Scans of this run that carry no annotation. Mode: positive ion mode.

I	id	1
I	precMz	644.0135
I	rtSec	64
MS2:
209.0565 = 14
244.9172 = 16
288.3260 = 19
343.8611 = 11
385.8130 = 13
389.2388 = 12
402.8245 = 11
423.8171 = 12
424.1452 = 12
435.8431 = 10
455.9926 = 11
498.7959 = 11
505.7389 = 11
508.2794 = 14
510.8051 = 16
516.3447 = 10
520.0740 = 12
526.7240 = 12
552.9968 = 13
591.7272 = 15
602.0284 = 13
644.0130 = 100

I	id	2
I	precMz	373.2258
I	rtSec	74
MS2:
205.9529 = 55
212.9231 = 45
228.9170 = 62
252.8716 = 45
262.8916 = 46
263.8754 = 52
266.8868 = 63
269.9627 = 55
270.9216 = 46
272.9315 = 48
284.8728 = 58
290.9340 = 49
293.8726 = 51
297.2259 = 60
315.2278 = 69
322.8905 = 51
331.2178 = 54
332.2352 = 46
338.8726 = 46
354.8930 = 100
366.8697 = 55
370.9221 = 49

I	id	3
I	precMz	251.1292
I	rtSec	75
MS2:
198.9244 = 16
201.0246 = 8
204.9479 = 6
215.0434 = 7
216.0447 = 18
216.9357 = 11
217.0390 = 11
217.2457 = 4
230.9274 = 16
234.1448 = 4
235.8647 = 4
235.9898 = 100
236.1878 = 6
237.9869 = 29
245.9558 = 19
248.9540 = 9

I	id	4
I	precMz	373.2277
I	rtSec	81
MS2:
183.0709 = 48
210.9224 = 74
212.9174 = 70
218.9590 = 48
245.9358 = 47
247.9349 = 55
250.9292 = 64
256.9629 = 45
267.9188 = 62
274.1628 = 41
279.8813 = 42
290.8990 = 100
297.9906 = 48
298.3479 = 58
299.9907 = 59
337.3788 = 56
341.2537 = 42
353.9907 = 53
354.8802 = 98
355.9695 = 42
371.1705 = 41

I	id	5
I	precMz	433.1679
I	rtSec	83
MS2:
194.8993 = 14
219.0910 = 12
224.8938 = 15
231.1018 = 15
237.1194 = 16
238.0135 = 16
257.0812 = 11
261.8601 = 16
264.9638 = 21
284.8405 = 13
288.8350 = 19
292.1377 = 14
313.2165 = 11
336.9458 = 13
350.8943 = 16
379.0070 = 19
390.8754 = 14
391.1023 = 12
392.8692 = 13
412.0110 = 12
416.0319 = 12
433.1711 = 100

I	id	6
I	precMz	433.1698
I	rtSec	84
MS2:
206.8870 = 17
216.0260 = 16
217.0766 = 22
229.0713 = 16
254.9030 = 26
268.1170 = 18
290.9034 = 17
292.8245 = 25
295.1963 = 17
299.9024 = 21
302.8792 = 19
309.1908 = 19
313.2278 = 18
315.2391 = 26
330.3324 = 19
331.2213 = 37
340.8652 = 23
347.3807 = 23
350.9421 = 17
351.8938 = 17
375.0956 = 23
433.1711 = 100

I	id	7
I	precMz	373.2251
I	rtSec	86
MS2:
195.9418 = 66
229.9263 = 56
230.9468 = 57
243.9406 = 82
244.0402 = 59
247.9384 = 82
250.0313 = 64
256.8914 = 51
267.9188 = 61
290.9443 = 51
295.0102 = 52
307.0313 = 56
311.9543 = 62
313.2052 = 61
330.3788 = 54
330.9188 = 52
331.2135 = 64
340.3680 = 62
354.8847 = 100
355.9647 = 71
368.2629 = 66
370.7994 = 56

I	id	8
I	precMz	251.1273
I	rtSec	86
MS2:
168.9179 = 13
185.9368 = 13
186.9289 = 20
189.1579 = 4
194.9171 = 11
196.9246 = 12
198.9450 = 13
199.1402 = 7
203.9453 = 11
204.8201 = 4
208.9183 = 8
215.0396 = 7
216.0447 = 9
217.9509 = 7
234.9566 = 18
235.0626 = 18
235.9950 = 100
236.9918 = 7
237.9998 = 35
248.8232 = 7

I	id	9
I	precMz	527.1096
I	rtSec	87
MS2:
226.9154 = 15
227.0594 = 23
245.0669 = 14
246.0758 = 15
263.0836 = 30
265.8880 = 15
266.8764 = 17
273.0768 = 16
294.0038 = 15
301.0921 = 18
303.0901 = 14
307.2547 = 14
319.1128 = 23
322.8447 = 16
327.2232 = 14
339.8891 = 14
364.1399 = 17
382.8264 = 16
436.9484 = 15
446.8508 = 17
452.9215 = 16
527.1130 = 100

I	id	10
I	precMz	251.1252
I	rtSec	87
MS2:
177.1088 = 6
185.9368 = 6
186.9377 = 12
189.9653 = 20
201.0156 = 10
203.9453 = 6
204.9570 = 18
209.9237 = 6
215.0434 = 16
215.8199 = 5
216.0635 = 9
218.0262 = 18
223.9389 = 30
229.0327 = 11
234.9490 = 15
235.8647 = 6
235.9869 = 100
236.9918 = 6
237.9919 = 59
238.9092 = 20
238.9979 = 14

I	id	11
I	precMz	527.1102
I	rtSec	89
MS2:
245.0763 = 17
266.8764 = 20
300.9962 = 25
301.1009 = 34
301.8373 = 19
317.9726 = 18
319.1134 = 25
322.8881 = 18
325.3119 = 19
333.8405 = 20
345.1862 = 18
384.3870 = 18
391.7455 = 18
399.1355 = 19
406.8646 = 17
420.1245 = 17
428.8276 = 19
449.8337 = 17
463.6609 = 20
501.1049 = 18
524.8531 = 18
527.1132 = 100

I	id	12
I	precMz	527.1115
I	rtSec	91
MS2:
228.9459 = 23
231.9456 = 31
245.0701 = 100
247.1168 = 21
263.0869 = 36
301.1179 = 24
305.3693 = 36
313.8825 = 24
314.8431 = 24
319.1047 = 39
359.8707 = 24
361.8445 = 29
364.8214 = 22
386.8360 = 38
395.9962 = 21
400.0657 = 21
402.8372 = 26
437.1083 = 27
451.2679 = 26
467.8155 = 26
505.2802 = 25
506.8146 = 23

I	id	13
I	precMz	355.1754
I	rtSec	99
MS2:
166.9519 = 26
177.0495 = 25
210.0900 = 21
212.8895 = 23
228.9556 = 23
237.0703 = 25
250.0918 = 20
256.9654 = 44
260.2123 = 19
269.3292 = 23
271.0262 = 22
274.9747 = 78
286.8774 = 26
287.0740 = 21
293.0085 = 24
303.2676 = 20
313.1979 = 30
317.9044 = 23
322.3867 = 20
327.3962 = 24
331.2046 = 36
355.1740 = 100

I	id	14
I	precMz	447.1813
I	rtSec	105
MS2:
238.8994 = 20
251.1211 = 19
262.9340 = 32
267.0951 = 17
271.9193 = 27
278.0819 = 30
278.1882 = 20
282.9609 = 17
310.9418 = 20
320.8663 = 33
324.9096 = 25
327.8231 = 20
333.8754 = 33
338.3748 = 18
355.9033 = 20
358.3728 = 20
359.2422 = 26
374.3183 = 17
406.9160 = 19
411.0024 = 20
431.1713 = 21
447.1844 = 100

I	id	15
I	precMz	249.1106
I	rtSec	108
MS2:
169.9384 = 8
175.0197 = 9
188.0549 = 11
194.9082 = 17
203.9362 = 17
204.9570 = 15
215.0434 = 28
216.0379 = 11
216.7668 = 5
230.9274 = 10
234.9453 = 11
235.9957 = 100
238.1709 = 8

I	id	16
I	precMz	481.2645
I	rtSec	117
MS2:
227.8862 = 51
238.1315 = 51
242.9460 = 49
244.0501 = 64
261.0446 = 51
267.1681 = 48
323.1082 = 43
328.0424 = 52
337.0511 = 51
351.1332 = 46
359.2413 = 100
360.3304 = 58
361.9900 = 49
366.8452 = 49
375.0463 = 49
381.3685 = 45
400.8111 = 55
416.0839 = 48
433.7828 = 49
438.1496 = 49
439.9248 = 46
479.1244 = 48

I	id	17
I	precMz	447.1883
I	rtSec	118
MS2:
192.9110 = 15
216.0447 = 17
233.1167 = 22
249.1451 = 19
251.1273 = 33
268.0962 = 19
291.0927 = 18
305.3470 = 18
317.0980 = 16
317.8476 = 17
326.8198 = 17
351.8502 = 14
360.2787 = 14
366.9185 = 16
369.0707 = 21
374.3676 = 21
374.8313 = 17
380.1247 = 25
410.8474 = 16
430.8405 = 15
445.1741 = 21
447.1865 = 100

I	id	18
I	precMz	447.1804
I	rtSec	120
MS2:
155.0643 = 22
226.9057 = 26
244.9172 = 23
251.1309 = 100
253.1417 = 28
271.9298 = 20
275.8647 = 24
279.9986 = 19
290.8970 = 22
300.1122 = 20
308.0486 = 18
332.8513 = 26
351.8861 = 20
355.8552 = 22
361.3759 = 18
373.1599 = 26
374.0717 = 27
400.0530 = 20
405.8366 = 24
412.8007 = 21
445.1824 = 31
447.1834 = 80

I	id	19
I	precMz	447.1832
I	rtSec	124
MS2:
221.9307 = 11
234.0668 = 10
237.9938 = 10
247.0066 = 9
251.1268 = 16
252.1322 = 11
255.0862 = 12
286.9930 = 10
287.1089 = 11
299.9024 = 9
305.8449 = 13
308.0598 = 11
310.8519 = 9
325.1280 = 11
333.8638 = 9
342.0078 = 12
348.1890 = 14
366.8453 = 13
387.1539 = 13
404.3484 = 11
445.1739 = 13
447.1835 = 100

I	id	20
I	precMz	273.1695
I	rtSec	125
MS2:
155.0087 = 12
166.0308 = 12
170.0465 = 5
184.0294 = 15
198.9238 = 8
203.0451 = 12
212.9453 = 7
216.9451 = 10
223.1098 = 18
229.0810 = 12
232.9369 = 16
234.9506 = 20
248.9339 = 7
250.9090 = 15
254.8826 = 7
254.9918 = 6
257.1162 = 8
263.1924 = 4
266.9493 = 5
271.1105 = 13
273.1706 = 100

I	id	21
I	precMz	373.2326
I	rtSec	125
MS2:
154.0341 = 50
165.9486 = 40
191.9560 = 57
193.9394 = 43
224.0152 = 39
238.9388 = 43
246.9365 = 48
247.9340 = 100
253.9371 = 48
261.0562 = 39
271.9371 = 63
283.8516 = 44
290.0026 = 43
297.9981 = 39
307.9951 = 44
316.9391 = 44
329.8807 = 73
331.2135 = 51
336.8836 = 55
339.8891 = 50
354.8871 = 50
371.0204 = 39

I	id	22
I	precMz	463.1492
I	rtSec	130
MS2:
173.0185 = 29
209.0492 = 21
238.0823 = 22
239.1063 = 25
245.0676 = 37
263.0818 = 24
265.1339 = 22
267.1645 = 37
290.8861 = 25
308.9147 = 22
337.8474 = 21
346.0287 = 24
347.2381 = 21
359.2538 = 36
362.8880 = 23
372.8275 = 28
390.1196 = 26
402.8245 = 25
423.0956 = 22
460.2495 = 25
461.1819 = 28
463.1506 = 100

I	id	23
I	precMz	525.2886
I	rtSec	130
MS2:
221.9687 = 26
233.9400 = 27
260.0581 = 22
286.1006 = 23
289.9953 = 20
310.8856 = 26
319.9535 = 21
321.1290 = 20
325.9330 = 25
331.1726 = 31
359.2543 = 22
360.9962 = 27
376.1952 = 22
381.8666 = 21
408.0870 = 23
410.7311 = 26
447.1473 = 25
449.7661 = 26
462.8240 = 28
463.1454 = 31
477.8089 = 22
525.2832 = 100

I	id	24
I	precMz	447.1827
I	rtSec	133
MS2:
97.1279 = 2
131.0692 = 2
218.1674 = 3
233.0829 = 2
249.1093 = 10
251.1201 = 5
262.1284 = 3
262.9171 = 4
286.1309 = 3
291.1362 = 2
292.9554 = 2
332.9792 = 2
350.3572 = 2
359.2543 = 3
370.8608 = 3
377.0488 = 2
378.9326 = 2
386.8781 = 3
418.2842 = 2
423.4628 = 2
445.2130 = 2
447.1838 = 100

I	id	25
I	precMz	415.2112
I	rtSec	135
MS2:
172.9514 = 6
219.1014 = 100
221.1111 = 7
231.0146 = 8
237.8857 = 6
245.0897 = 8
250.0716 = 6
275.9071 = 6
295.0877 = 14
301.8816 = 7
313.0886 = 15
314.0971 = 8
318.8558 = 7
322.3410 = 8
326.8544 = 6
331.1003 = 11
332.8629 = 6
334.9129 = 8
340.3788 = 6
353.1308 = 6
354.8939 = 7
356.9114 = 7

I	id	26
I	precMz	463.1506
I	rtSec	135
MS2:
183.0053 = 28
217.0484 = 21
245.0802 = 32
265.1329 = 42
266.8556 = 21
267.1582 = 52
268.1635 = 23
269.1399 = 42
279.0607 = 26
304.3454 = 21
306.0938 = 18
308.1269 = 19
312.0669 = 21
320.8206 = 24
339.6894 = 20
341.2468 = 23
345.7194 = 21
359.2497 = 21
363.0542 = 21
397.8503 = 18
461.1911 = 30
463.1525 = 100

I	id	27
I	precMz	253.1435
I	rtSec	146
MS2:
151.0113 = 17
167.9170 = 6
185.9107 = 26
190.9329 = 13
198.9284 = 31
208.9275 = 12
210.2379 = 9
211.0427 = 12
215.8761 = 8
216.0412 = 10
217.0484 = 5
219.2515 = 7
221.0295 = 13
227.0498 = 8
231.2763 = 8
234.9528 = 23
235.8451 = 9
235.9906 = 100
237.9936 = 40
248.9439 = 26
251.0116 = 36
253.1436 = 63

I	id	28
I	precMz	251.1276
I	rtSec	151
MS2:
164.8256 = 9
172.9765 = 39
183.1054 = 38
185.9368 = 22
186.9289 = 27
189.0439 = 48
203.9453 = 9
208.9920 = 14
209.0565 = 27
209.9422 = 29
211.0335 = 28
216.0541 = 24
216.9357 = 27
218.0638 = 26
234.9453 = 35
235.0919 = 13
235.9991 = 27
236.9939 = 44
237.9882 = 100
243.0653 = 32
249.0344 = 39
249.1184 = 27

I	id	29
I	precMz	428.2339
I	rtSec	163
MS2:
184.0900 = 12
226.0616 = 14
227.0498 = 14
233.0439 = 21
262.9236 = 12
302.8681 = 17
308.9218 = 16
309.1123 = 16
324.2321 = 12
328.9089 = 14
331.4107 = 14
335.2046 = 15
345.3876 = 12
346.9014 = 21
350.8227 = 14
355.8191 = 17
356.8901 = 16
370.8180 = 14
385.1209 = 14
385.8506 = 13
407.1686 = 15
428.2361 = 100

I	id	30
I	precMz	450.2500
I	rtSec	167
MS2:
214.9406 = 92
233.0731 = 89
241.0744 = 60
247.0567 = 92
247.1369 = 63
257.1289 = 56
259.1273 = 73
273.0934 = 65
306.8861 = 58
307.1207 = 75
317.6544 = 75
328.2272 = 65
333.1112 = 77
337.1213 = 63
350.8585 = 81
364.2858 = 67
368.8684 = 100
375.8120 = 65
406.8775 = 69
410.8344 = 69
415.4730 = 65
430.2171 = 58

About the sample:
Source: Cyanobacteria
Mass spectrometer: microTOF LC
Preparation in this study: Crude extracts and 75% and 100% MeOH fractions after C8 chromatography; analysed by LC-MS on a microTOF LC instrument.
Sample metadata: setting: freshwater; material: culture extract; method: microTOF LC
Project: Freshwater Cyanobacteria Crudes and Fractions University of Hawaii at Manoa
